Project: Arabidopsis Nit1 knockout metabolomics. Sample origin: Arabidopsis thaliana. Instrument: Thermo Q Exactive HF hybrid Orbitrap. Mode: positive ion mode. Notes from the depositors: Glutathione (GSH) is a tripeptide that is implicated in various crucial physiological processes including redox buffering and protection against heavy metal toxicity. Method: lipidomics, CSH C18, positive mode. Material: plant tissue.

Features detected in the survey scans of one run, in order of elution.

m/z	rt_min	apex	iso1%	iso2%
130.1615	8.48	3.9e5	-	-
279.1456	8.48	3.6e5	-	-
350.2547	8.51	7.9e5	-	-
352.2489	8.51	3.7e5	-	-
214.0709	8.51	3.4e5	-	-
911.6540	8.52	1.1e6	50	32
840.6888	8.52	7.9e5	58	26
197.0810	8.52	5.7e5	-	-
167.0341	8.52	5.1e5	-	-
960.8045	8.52	4.5e5	80	42
279.1414	8.52	4.1e5	-	-
839.6682	8.52	3.9e5	-	-
882.7354	8.52	3.4e5	81	-
918.7555	8.53	7.3e5	74	22
917.7359	8.53	4.6e5	-	-
240.2689	8.56	2.0e6	15	-
141.0006	8.58	4.0e6	-	-
214.0742	8.58	6.4e5	-	-
214.1461	8.58	3.6e5	-	-
522.5619	8.59	5.8e5	36	-
209.0812	8.60	1.1e6	-	-
766.6513	8.60	1.0e6	62	-
599.5044	8.60	9.6e5	33	-
191.0707	8.60	9.4e5	15	-
597.4888	8.60	8.6e5	45	-
747.6083	8.60	3.3e5	-	-
710.6458	8.60	6.9e5	56	-
214.1021	8.61	1.4e6	-	-
214.1091	8.61	3.9e5	-	-
214.9528	8.61	3.5e5	-	-
213.2327	8.61	3.5e5	-	-
941.6532	8.63	1.3e6	64	25
746.0023	8.65	4.7e5	78	-
195.1577	8.65	3.6e5	-	-
214.0709	8.66	3.7e5	-	-
851.6743	8.66	3.6e5	55	-
214.0317	8.67	3.9e5	-	-
675.5911	8.67	1.2e6	42	14
716.6721	8.67	6.6e5	52	20
635.5984	8.67	4.4e5	49	-
1040.2839	8.68	1.2e6	90	98
670.6359	8.68	6.8e5	48	-
878.7243	8.69	3.3e5	58	-
751.6387	8.71	1.3e6	58	19
772.6140	8.71	7.4e5	-	-
279.1453	8.71	3.8e5	-	-
214.0709	8.71	3.6e5	-	-
1016.8456	8.71	3.4e5	92	15
773.6212	8.73	2.8e6	49	12
920.3126	8.73	2.1e6	88	72
789.5956	8.73	7.1e5	53	-
750.6300	8.73	4.7e5	-	-
758.0022	8.75	9.4e5	84	-
279.1775	8.75	4.2e5	-	-
279.1739	8.76	3.5e5	-	-
704.6349	8.77	3.3e5	68	-
654.6559	8.78	1.0e6	46	14
659.6113	8.78	7.0e5	38	-
639.5117	8.78	3.6e5	53	-
409.3834	8.78	3.4e5	30	-
722.7031	8.80	3.7e5	55	-
214.1092	8.80	3.6e5	-	-
866.6876	8.83	7.2e5	-	-
543.4929	8.83	3.4e5	34	-
397.3831	8.85	4.2e5	-	-
1105.3098	8.86	2.4e6	109	-
1126.3723	8.86	1.6e6	56	43
1124.3778	8.86	1.5e6	92	-
1057.3988	8.86	1.4e6	54	-
1112.3634	8.86	5.0e5	-	-
1055.4312	8.86	2.7e6	89	62
264.3190	8.86	2.3e6	25	-
263.8287	8.86	2.2e6	-	-
865.6888	8.86	1.8e6	-	-
264.3281	8.86	1.4e6	-	-
263.8197	8.87	3.9e6	-	-
264.0692	8.87	3.7e6	35	-
263.5697	8.87	3.7e6	-	-
866.7274	8.87	3.5e6	68	19
1081.3105	8.87	3.2e6	101	94
871.6796	8.87	2.9e6	61	-
264.0783	8.87	2.4e6	32	-
263.5788	8.87	2.1e6	-	-
1039.2771	8.87	1.5e6	84	87
860.7326	8.87	1.2e6	60	-
225.0430	8.87	7.7e5	-	-
371.2408	8.87	5.3e5	-	-
891.7043	8.87	5.0e5	-	-
782.6470	8.87	4.1e5	-	-
884.7060	8.87	3.5e5	-	-
579.2937	8.87	3.3e5	-	-
963.8231	8.92	5.1e5	-	-
214.0742	8.92	6.5e5	-	-
279.1454	8.92	4.0e5	-	-
920.7710	8.94	1.4e6	59	24
913.6693	8.94	1.3e6	63	26
919.7511	8.94	8.8e5	-	-
962.8187	8.94	7.6e5	-	-
882.7348	8.94	6.1e5	58	-
132.1384	8.94	4.8e5	-	-
223.1808	8.94	3.5e5	-	-
543.4932	8.94	3.2e5	-	-
279.1527	8.95	7.7e5	13	-
214.1469	8.96	3.6e5	-	-
135.0840	8.97	3.3e5	-	-
214.0803	8.97	1.6e6	-	-
704.6355	8.97	5.0e5	53	-
163.1331	8.98	2.0e6	-	-
579.2937	8.99	3.3e5	38	-
352.2489	9.01	3.7e5	-	-
918.7548	9.02	3.6e5	-	-
413.2668	9.02	3.4e6	26	-
746.0023	9.03	1.7e6	101	-
1016.8452	9.03	1.4e6	72	23
191.0706	9.03	1.1e6	9	-
209.0811	9.03	1.1e6	13	-
1021.8002	9.03	8.5e5	77	32
436.3423	9.03	5.8e5	23	-
279.1739	9.03	4.1e5	-	-
338.3422	9.03	3.9e5	-	-
532.4400	9.03	3.7e5	42	-
773.6044	9.04	5.0e5	42	-
665.6239	9.04	4.9e5	53	-
763.5745	9.04	4.7e5	59	46
214.0708	9.06	3.7e5	-	-
686.6459	9.07	5.2e5	45	-
279.1776	9.07	4.2e5	-	-
214.1021	9.08	1.6e6	-	-
131.1626	9.09	2.4e6	-	-
1114.3035	9.10	7.1e5	104	-
214.1056	9.10	6.6e5	-	-
214.1452	9.10	3.8e5	-	-
130.1614	9.11	4.4e5	-	-
1043.8414	9.13	3.4e5	-	-
789.6898	9.14	1.5e6	54	17
749.6973	9.14	7.9e5	62	18
805.6628	9.14	4.3e5	48	-
756.6875	9.14	3.3e5	48	-
214.0325	9.17	3.7e5	-	-
268.3003	9.18	1.5e6	23	-
994.3320	9.18	2.1e6	89	81
279.1415	9.21	4.3e5	-	-
409.3832	9.21	4.2e5	-	-
871.5753	9.21	4.7e5	56	-
323.1971	9.21	4.6e5	-	-
317.1153	9.23	6.3e5	-	-
579.2937	9.23	5.4e5	-	-
192.1387	9.23	3.4e5	-	-
214.1479	9.24	3.9e5	-	-
125.8100	9.25	4.0e6	-	-
125.3690	9.25	3.9e6	-	-
282.5737	9.25	3.4e6	38	-
1156.3317	9.25	3.1e6	106	73
1155.3277	9.25	2.6e6	-	-
1129.4354	9.25	2.6e6	84	58
1129.4644	9.25	2.5e6	97	62
1180.3276	9.25	2.2e6	91	64
282.5836	9.25	2.0e6	37	-
282.3341	9.25	2.0e6	-	-
282.0840	9.25	1.8e6	-	-
1179.3272	9.25	1.7e6	-	-
1113.2928	9.25	1.4e6	111	88
282.8335	9.25	1.3e6	24	-
1130.5052	9.25	8.6e5	-	-
126.0320	9.25	6.8e5	-	-
125.9242	9.25	5.3e5	-	-
983.6998	9.25	4.5e5	-	-
285.0099	9.25	4.3e5	-	-
225.0431	9.25	4.2e5	-	-
1185.3812	9.25	4.0e5	-	-
282.3241	9.26	3.3e6	-	-
282.0741	9.26	3.0e6	-	-
282.8235	9.26	2.1e6	30	-
1129.1711	9.26	1.8e6	103	61
1129.2007	9.26	1.3e6	87	74
1198.3953	9.26	9.1e5	78	-
279.1527	9.26	8.0e5	-	-
1130.1278	9.27	5.1e5	-	-
304.2116	9.28	6.7e5	-	-
214.0321	9.28	3.7e5	-	-
787.5805	9.29	1.6e6	47	25
191.6591	9.29	1.3e6	16	-
191.6647	9.29	8.7e5	-	-
191.9099	9.29	7.8e5	-	-
191.9154	9.29	4.9e5	-	-
151.0756	9.31	4.4e5	-	-
793.6610	9.31	3.3e5	-	-
131.1625	9.31	2.2e6	-	-
873.6958	9.31	2.1e6	-	-
915.6853	9.31	7.8e5	62	-
829.5648	9.31	5.9e5	59	-
965.8380	9.31	4.9e5	-	-
923.7872	9.31	3.8e5	-	-
875.7026	9.31	3.5e5	-	-
214.1017	9.33	1.3e6	-	-
874.6986	9.34	1.3e6	-	-
964.8354	9.34	5.7e5	-	-
214.0804	9.34	1.7e6	-	-
543.4933	9.34	4.7e5	-	-
922.7846	9.34	4.5e5	-	-
279.1456	9.34	3.7e5	-	-
213.2313	9.34	3.4e5	-	-
214.9541	9.34	3.2e5	-	-
880.7194	9.35	1.2e6	64	28
885.6743	9.37	5.8e5	52	26
214.1479	9.37	3.6e5	-	-
920.7720	9.39	7.2e5	56	-
925.7261	9.39	4.7e5	68	-
214.1091	9.41	4.6e5	-	-
186.0544	9.41	3.3e5	-	-
150.0269	9.42	3.2e6	3	-
706.6511	9.42	6.3e5	-	-
325.2209	9.42	3.5e5	-	-
214.1450	9.42	3.4e5	-	-
543.4932	9.45	3.3e5	51	-
214.0708	9.47	4.2e5	-	-
214.0352	9.47	3.2e5	-	-
1188.3218	9.47	4.6e5	-	-
436.3425	9.47	3.4e5	-	-
1189.3203	9.48	6.6e5	92	73
323.1971	9.49	4.5e5	-	-
214.0317	9.51	4.1e5	-	-
214.1021	9.52	1.5e6	-	-
1068.3505	9.57	2.9e6	104	105
410.7786	9.58	3.5e5	49	-
1016.8447	9.59	2.4e6	73	27
131.1625	9.59	2.3e6	-	-
1021.7997	9.59	2.1e6	79	24
369.3520	9.59	4.3e5	35	-
749.6235	9.59	3.6e5	71	-
772.6973	9.60	5.7e5	59	-
477.4463	9.61	4.5e5	39	-
142.0042	9.61	3.4e5	-	-
133.5902	9.62	9.9e5	34	-
133.8123	9.62	5.8e5	-	-
214.9550	9.62	3.6e5	-	-
133.7013	9.63	7.5e5	21	-
743.6326	9.66	4.0e5	56	-
436.3426	9.66	3.2e5	-	-
409.3834	9.66	9.0e5	29	-
353.3055	9.66	4.2e5	-	-
383.3314	9.66	4.1e5	16	-
687.6067	9.66	3.7e5	58	-
1042.8289	9.66	3.5e5	-	-
789.6739	9.66	3.4e5	-	-
532.4400	9.66	3.3e5	-	-
429.2410	9.66	3.2e5	-	-
691.4190	9.66	3.2e5	-	-
214.1468	9.70	4.2e5	-	-
901.7270	9.71	4.1e6	59	18
994.8601	9.71	7.5e5	57	30
999.8155	9.71	4.7e5	83	38
891.6858	9.71	4.4e5	58	-
917.7007	9.71	3.7e5	84	-
927.7430	9.76	5.8e5	-	-
709.5904	9.76	3.3e5	55	-
922.7872	9.78	8.4e5	64	-
928.7462	9.78	4.1e5	-	-
436.3425	9.79	3.3e5	19	-
130.1617	9.81	4.3e5	-	-
279.1739	9.82	3.7e5	-	-
971.7833	9.83	4.3e5	47	-
966.8288	9.83	4.0e5	-	-
682.6511	9.85	1.1e6	48	14
687.6064	9.86	6.7e5	56	-
214.0742	9.86	6.4e5	-	-
214.0778	9.89	1.8e6	-	-
812.7291	9.89	1.3e6	56	17
817.6845	9.89	7.2e5	57	12
545.5089	9.89	6.8e5	41	-
690.6197	9.89	5.4e5	59	-
323.1970	9.89	5.3e5	24	-
279.1454	9.89	4.2e5	-	-
411.7864	9.89	3.5e5	58	-
695.5752	9.90	7.2e5	52	-
395.3677	9.90	4.4e5	-	-
130.1617	9.91	3.9e5	-	-
1142.3694	9.93	2.7e6	107	-
214.0347	9.93	3.3e5	-	-
709.5909	9.94	8.2e5	51	-
409.3832	9.94	4.8e5	-	-
704.6352	9.94	3.9e5	56	-
213.2310	9.94	3.7e5	-	-
150.0269	10.01	3.0e6	-	-
545.5091	10.01	3.4e6	46	10
817.6847	10.01	1.4e6	74	20
774.7130	10.01	6.4e5	54	-
579.2936	10.01	5.3e5	-	-
477.4463	10.01	5.0e5	43	-
812.7295	10.01	4.7e5	51	-
779.6685	10.01	3.8e5	54	-
872.7716	10.05	4.0e6	58	17
877.7269	10.05	2.5e6	-	-
879.7334	10.05	4.3e5	-	-
214.0322	10.06	4.3e5	-	-
878.7303	10.07	1.2e6	-	-
851.7117	10.07	5.1e5	47	-
214.1485	10.07	3.9e5	-	-
150.0269	10.08	3.1e6	5	-
846.7559	10.08	7.7e5	51	21
214.0709	10.08	4.9e5	-	-
839.6688	10.09	4.0e5	70	-
834.7136	10.09	1.3e6	76	19
898.7873	10.10	2.9e6	66	21
903.7427	10.10	1.7e6	65	20
209.0811	10.10	1.4e6	13	-
191.0706	10.10	1.1e6	-	-
1014.8292	10.11	1.9e6	81	27
1019.7847	10.11	1.4e6	85	27
683.5750	10.11	8.6e5	51	-
678.6197	10.11	7.6e5	53	16
383.3676	10.11	6.0e5	26	-
871.5737	10.11	4.5e5	-	-
769.4858	10.11	3.2e5	-	-
323.1971	10.12	5.0e5	-	-
214.1452	10.12	3.7e5	-	-
1027.8464	10.14	7.3e5	65	-
1022.8914	10.14	6.9e5	73	23
747.6083	10.14	5.2e5	67	-
924.8030	10.15	7.5e5	72	31
929.7580	10.15	4.3e5	85	-
409.3835	10.16	3.3e5	-	-
150.0269	10.17	3.3e6	-	-
279.1739	10.17	4.0e5	-	-
214.1090	10.17	3.5e5	-	-
230.1406	10.19	3.2e5	-	-
686.6462	10.19	2.0e6	60	13
691.6010	10.19	4.7e5	47	-
756.7246	10.19	4.0e5	-	-
130.1614	10.20	4.4e5	-	-
149.0201	10.23	6.0e5	-	-
150.0269	10.24	3.2e6	-	-
1000.8177	10.24	6.3e5	39	-
999.8153	10.26	1.0e6	-	-
749.6245	10.26	3.3e5	61	-
994.8601	10.27	1.2e6	76	27
214.0742	10.29	5.5e5	-	-
151.0277	10.29	3.5e5	-	-
135.0840	10.31	3.3e5	-	-
545.5089	10.32	2.8e6	52	11
1005.8041	10.32	3.4e5	-	-
845.7159	10.33	2.1e6	59	21
1000.8517	10.33	1.0e6	86	-
395.3677	10.33	1.0e6	32	-
713.5640	10.33	4.7e5	45	-
796.7395	10.33	3.5e5	56	-
279.1453	10.33	4.3e5	-	-
214.1056	10.35	6.4e5	-	-
706.6510	10.35	4.3e5	58	-
769.4874	10.35	3.9e5	-	-
409.3834	10.36	9.9e5	-	-
711.6065	10.38	1.0e6	54	14
410.3866	10.38	3.7e5	-	-
131.1626	10.41	2.4e6	-	-
848.7713	10.41	1.1e6	69	17
755.6690	10.41	8.3e5	-	-
853.7272	10.41	6.5e5	69	22
477.4462	10.41	1.4e6	42	-
750.7133	10.41	8.6e5	61	19
874.7869	10.42	1.0e6	68	-
756.6721	10.43	5.0e5	-	-
879.7427	10.43	7.3e5	65	19
214.0701	10.43	3.6e5	-	-
900.8030	10.44	9.5e5	78	25
905.7579	10.44	5.5e5	87	-
130.1616	10.44	5.0e5	-	-
579.2935	10.44	4.8e5	-	-
276.1991	10.44	3.6e5	-	-
279.1739	10.45	4.2e5	-	-
213.2308	10.46	3.8e5	-	-
214.9537	10.46	3.6e5	-	-
214.1493	10.46	3.4e5	-	-
214.0742	10.49	6.9e5	-	-
214.1089	10.49	3.8e5	-	-
711.6065	10.51	4.0e5	51	-
926.8177	10.51	3.4e5	53	-
685.5908	10.52	7.2e5	68	11
680.6350	10.52	4.4e5	50	-
383.3679	10.52	4.4e5	33	-
150.0269	10.53	3.2e6	-	-
214.0332	10.53	4.3e5	-	-
699.6059	10.54	3.5e5	45	-
214.0707	10.55	3.4e5	-	-
130.1618	10.58	4.3e5	-	-
926.8178	10.60	4.0e5	-	-
131.1629	10.61	2.1e6	-	-
927.8206	10.61	3.8e5	-	-
790.7448	10.61	9.9e5	62	21
795.7000	10.61	5.0e5	67	-
214.0313	10.61	4.1e5	-	-
816.7606	10.63	6.8e5	57	20
409.3835	10.63	8.5e5	-	-
821.7151	10.63	4.2e5	-	-
214.1021	10.64	1.6e6	-	-
214.9529	10.64	3.9e5	-	-
213.2322	10.64	3.8e5	-	-
142.0041	10.64	3.7e5	-	-
214.1483	10.64	3.5e5	-	-
1022.8921	10.66	1.1e6	81	34
1027.8462	10.66	8.4e5	72	-
